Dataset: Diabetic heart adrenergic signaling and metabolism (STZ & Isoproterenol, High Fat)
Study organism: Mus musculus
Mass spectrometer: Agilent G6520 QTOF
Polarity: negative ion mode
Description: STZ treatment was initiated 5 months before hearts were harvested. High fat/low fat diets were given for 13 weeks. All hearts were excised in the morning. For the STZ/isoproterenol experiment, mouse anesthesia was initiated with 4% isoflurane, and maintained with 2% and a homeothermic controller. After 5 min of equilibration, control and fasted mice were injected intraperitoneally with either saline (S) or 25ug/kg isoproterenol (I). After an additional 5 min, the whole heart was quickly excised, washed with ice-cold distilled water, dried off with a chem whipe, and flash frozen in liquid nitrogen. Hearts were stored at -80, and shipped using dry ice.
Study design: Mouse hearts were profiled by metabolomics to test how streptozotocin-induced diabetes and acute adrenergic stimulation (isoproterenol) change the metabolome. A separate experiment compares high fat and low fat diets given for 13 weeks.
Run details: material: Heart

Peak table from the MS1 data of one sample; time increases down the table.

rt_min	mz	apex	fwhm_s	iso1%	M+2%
28.89	292.893	1.1e3	19	-	-
28.89	199.170	6.0e2	47	-	-
28.90	831.280	5.9e2	11	-	-
28.92	260.921	1.2e3	74	-	-
28.92	325.031	1.1e3	7	-	-
28.92	724.500	7.9e2	40	-	-
28.92	209.934	7.3e2	34	-	-
28.92	230.916	5.7e2	21	-	-
28.94	156.951	8.1e2	13	-	-
28.94	195.031	6.1e2	19	-	-
28.95	784.621	6.5e2	38	-	-
28.95	338.894	6.2e2	24	-	-
28.97	318.886	9.0e2	10	-	-
28.97	313.909	6.4e2	49	-	-
28.97	831.295	6.1e2	7	-	-
28.99	241.217	6.9e2	31	-	-
28.99	966.007	6.0e2	29	-	-
29.00	390.313	1.1e3	24	-	-
29.02	396.865	1.0e3	45	29	-
29.04	311.912	6.4e2	12	-	-
29.04	519.108	6.1e2	16	-	-
29.04	700.492	5.7e2	6	-	-
29.04	673.259	5.6e2	6	-	-
29.05	146.029	1.0e3	27	-	-
29.05	350.864	8.2e2	29	-	-
29.05	192.911	7.4e2	22	-	-
29.05	635.205	7.4e2	9	-	-
29.07	156.946	6.7e2	12	-	-
29.09	1010.003	6.7e2	62	-	-
29.09	230.920	5.7e2	14	-	-
29.10	247.049	1.2e3	27	-	-
29.12	280.903	6.8e2	19	-	-
29.13	330.979	1.0e3	45	-	-
29.13	314.908	8.8e2	16	-	-
29.15	648.467	7.3e2	17	-	-
29.15	358.879	5.8e2	24	-	-
29.17	447.270	6.5e2	12	-	-
29.18	248.976	1.2e3	18	-	-
29.18	442.135	8.6e2	31	-	-
29.18	318.883	7.7e2	29	-	-
